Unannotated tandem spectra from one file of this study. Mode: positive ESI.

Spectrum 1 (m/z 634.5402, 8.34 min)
634.5402:1.00

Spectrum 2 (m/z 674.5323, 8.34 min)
556.4333:1.00; 674.5323:0.77; 534.4515:0.71; 557.4367:0.41; 535.4549:0.25; 558.4396:0.08; 536.4581:0.05; 560.4308:0.02

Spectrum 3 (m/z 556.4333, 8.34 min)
556.4332:1.00; 61.8263:0.05

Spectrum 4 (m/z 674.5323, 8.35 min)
674.5334:1.00; 74.9488:0.05

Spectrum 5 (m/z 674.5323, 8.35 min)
674.5324:1.00; 74.9487:0.05

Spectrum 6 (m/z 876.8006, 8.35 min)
876.8008:1.00

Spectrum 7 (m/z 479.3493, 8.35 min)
479.3493:1.00

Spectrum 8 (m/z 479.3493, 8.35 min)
479.3495:1.00; 95.0855:0.09

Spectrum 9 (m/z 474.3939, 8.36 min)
474.3940:1.00

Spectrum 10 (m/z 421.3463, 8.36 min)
421.3464:1.00

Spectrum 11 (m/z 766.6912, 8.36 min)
766.6913:1.00

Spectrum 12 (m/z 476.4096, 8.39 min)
59.0491:1.00

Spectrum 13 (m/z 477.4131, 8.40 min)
477.4131:1.00; 472.4133:0.11

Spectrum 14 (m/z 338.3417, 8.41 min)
338.3418:1.00

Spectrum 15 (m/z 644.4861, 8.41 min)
644.4864:1.00; 71.6101:0.05

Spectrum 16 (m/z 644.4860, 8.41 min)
338.3418:1.00; 339.3450:0.24; 340.3483:0.03

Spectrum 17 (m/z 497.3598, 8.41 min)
497.3598:1.00

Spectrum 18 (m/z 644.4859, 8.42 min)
644.4863:1.00; 71.6100:0.05

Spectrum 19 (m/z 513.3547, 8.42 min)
513.3547:1.00

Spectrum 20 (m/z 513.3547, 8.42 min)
81.0699:1.00; 123.0417:0.82; 295.2395:0.71; 513.3549:0.51

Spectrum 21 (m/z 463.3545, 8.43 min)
463.3545:1.00; 51.4840:0.05

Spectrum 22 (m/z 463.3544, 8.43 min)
463.3543:1.00; 51.4840:0.05

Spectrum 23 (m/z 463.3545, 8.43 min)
463.3546:1.00; 51.4841:0.05

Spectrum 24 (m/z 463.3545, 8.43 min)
463.3547:1.00; 51.4841:0.05

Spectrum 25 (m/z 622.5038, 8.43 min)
604.4927:1.00; 184.0733:1.00

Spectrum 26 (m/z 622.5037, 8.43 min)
184.0733:1.00; 86.0964:0.40; 124.9998:0.28; 94.0651:0.20

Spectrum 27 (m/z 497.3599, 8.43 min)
497.3596:1.00; 439.3184:0.19; 183.0993:0.09; 295.2396:0.08; 355.2614:0.06

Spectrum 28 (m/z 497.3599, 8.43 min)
497.3598:1.00; 439.3184:0.25; 183.0992:0.17; 295.2394:0.11

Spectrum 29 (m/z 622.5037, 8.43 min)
184.0734:1.00; 604.4927:0.51

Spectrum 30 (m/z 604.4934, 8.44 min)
604.4934:1.00

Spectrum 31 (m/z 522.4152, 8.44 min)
522.4152:1.00; 518.4203:0.35

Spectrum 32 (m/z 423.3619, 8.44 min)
423.3619:1.00

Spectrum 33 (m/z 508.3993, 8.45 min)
508.3993:1.00

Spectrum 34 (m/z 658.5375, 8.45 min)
618.5453:1.00; 658.5377:0.45; 619.5486:0.42; 620.5519:0.11

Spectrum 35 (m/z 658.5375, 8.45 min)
658.5394:1.00; 73.1716:0.05; 640.5303:0.01

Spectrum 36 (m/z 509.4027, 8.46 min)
59.0492:1.00; 491.4282:0.99

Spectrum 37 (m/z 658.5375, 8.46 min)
658.5388:1.00; 73.1715:0.05

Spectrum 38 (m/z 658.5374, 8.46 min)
658.5386:1.00; 73.1715:0.05

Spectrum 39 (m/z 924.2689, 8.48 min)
924.2692:1.00

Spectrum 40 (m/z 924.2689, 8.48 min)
355.0698:1.00; 285.0096:0.60; 225.0429:0.60; 429.0887:0.58; 371.1013:0.56; 299.0618:0.55; 149.0450:0.27; 359.0280:0.26; 283.0303:0.24; 114.0734:0.21; 281.0514:0.21; 268.9783:0.21; 266.9987:0.16; 167.0554:0.16

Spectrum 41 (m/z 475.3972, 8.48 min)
474.3939:1.00; 475.3972:0.34

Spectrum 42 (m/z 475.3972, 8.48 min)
59.0492:1.00; 95.0856:0.30; 81.0700:0.29

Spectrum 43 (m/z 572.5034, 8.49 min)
572.5034:1.00

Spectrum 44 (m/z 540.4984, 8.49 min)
540.4984:1.00

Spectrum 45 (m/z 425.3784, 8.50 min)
425.3750:1.00; 81.0699:0.91; 95.0855:0.77; 69.0699:0.60; 109.1012:0.58; 107.0856:0.55; 93.0698:0.49; 121.1012:0.44; 135.1169:0.34

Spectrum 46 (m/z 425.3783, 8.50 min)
425.3744:1.00; 109.1012:0.13; 407.3635:0.12; 95.0855:0.11

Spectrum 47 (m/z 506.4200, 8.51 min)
492.4046:1.00; 493.4079:0.32; 425.3784:0.12; 494.4108:0.06; 426.3811:0.04; 506.4201:0.04; 484.4147:0.02

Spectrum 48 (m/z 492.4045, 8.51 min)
59.0492:1.00; 492.4099:0.16; 81.0698:0.15

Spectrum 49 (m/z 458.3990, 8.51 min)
458.3990:1.00

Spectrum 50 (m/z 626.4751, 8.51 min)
626.4751:1.00

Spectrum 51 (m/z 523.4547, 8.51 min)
522.4514:1.00; 523.4547:0.35

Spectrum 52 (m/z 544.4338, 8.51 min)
544.4335:1.00

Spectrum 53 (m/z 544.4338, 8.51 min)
544.4337:1.00; 60.4930:0.05

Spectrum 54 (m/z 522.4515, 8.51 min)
522.4515:1.00

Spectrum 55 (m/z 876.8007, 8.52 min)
876.8008:1.00

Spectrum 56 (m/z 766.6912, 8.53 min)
766.6910:1.00

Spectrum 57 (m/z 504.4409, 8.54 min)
504.4409:1.00

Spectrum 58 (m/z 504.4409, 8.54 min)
504.2935:1.00; 504.4415:0.50

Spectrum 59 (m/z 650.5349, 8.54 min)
650.5350:1.00

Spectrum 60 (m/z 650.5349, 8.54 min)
632.5247:1.00; 450.3941:0.59; 650.5366:0.49; 138.0915:0.48

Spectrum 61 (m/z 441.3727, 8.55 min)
441.3726:1.00

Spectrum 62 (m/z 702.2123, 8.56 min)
702.2127:1.00; 698.2192:0.10

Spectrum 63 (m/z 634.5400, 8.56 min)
634.5401:1.00

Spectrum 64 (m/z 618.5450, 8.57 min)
618.5450:1.00

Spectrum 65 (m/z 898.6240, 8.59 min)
898.6240:1.00

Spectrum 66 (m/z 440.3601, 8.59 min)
109.1012:1.00

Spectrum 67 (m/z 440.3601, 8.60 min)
439.3569:1.00; 440.3602:0.33

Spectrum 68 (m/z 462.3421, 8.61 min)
461.3387:1.00; 462.3421:0.35

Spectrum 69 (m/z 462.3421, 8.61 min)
462.3411:1.00; 81.0699:0.63; 95.0855:0.34

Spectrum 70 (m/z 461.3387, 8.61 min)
461.3386:1.00; 51.2601:0.05

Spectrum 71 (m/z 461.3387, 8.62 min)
461.3391:1.00; 51.2601:0.05

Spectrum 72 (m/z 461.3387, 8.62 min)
461.3389:1.00; 51.2601:0.05

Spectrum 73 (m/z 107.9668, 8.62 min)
107.9669:1.00; 108.0808:0.14

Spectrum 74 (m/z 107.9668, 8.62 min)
107.9669:1.00; 108.0807:0.13

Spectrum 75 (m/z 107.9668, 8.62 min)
107.9669:1.00; 108.0809:0.14

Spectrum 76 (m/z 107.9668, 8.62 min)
107.9669:1.00; 108.0808:0.17

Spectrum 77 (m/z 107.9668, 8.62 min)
107.9669:1.00; 108.0809:0.19

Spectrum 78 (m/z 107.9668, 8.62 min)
107.9669:1.00; 108.0809:0.20

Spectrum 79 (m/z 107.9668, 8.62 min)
107.9668:1.00; 108.0808:0.24

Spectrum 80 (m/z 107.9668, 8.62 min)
107.9669:1.00; 108.0808:0.26

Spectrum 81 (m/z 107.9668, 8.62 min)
107.9669:1.00; 108.0808:0.31

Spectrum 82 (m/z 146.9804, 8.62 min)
144.9822:1.00; 146.9804:0.47

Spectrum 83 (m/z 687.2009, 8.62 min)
686.5349:1.00; 687.2034:0.79; 687.4879:0.78

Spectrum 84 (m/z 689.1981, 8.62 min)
689.1981:1.00; 432.0870:0.21; 73.0468:0.19; 433.0857:0.15; 434.0852:0.13; 431.0871:0.10; 361.0266:0.08

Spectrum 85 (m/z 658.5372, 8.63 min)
658.5366:1.00

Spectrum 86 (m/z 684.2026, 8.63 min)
684.2023:1.00; 429.0886:0.51

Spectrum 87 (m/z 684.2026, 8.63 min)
684.2023:1.00; 429.0888:0.53

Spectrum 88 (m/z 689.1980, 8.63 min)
689.1977:1.00; 432.0871:0.17; 73.0468:0.15; 434.0851:0.13; 433.0854:0.13

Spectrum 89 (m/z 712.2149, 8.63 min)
712.2255:1.00

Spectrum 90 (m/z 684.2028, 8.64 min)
684.2022:1.00; 429.0885:0.54

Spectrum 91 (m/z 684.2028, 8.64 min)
684.2026:1.00; 429.0887:0.53
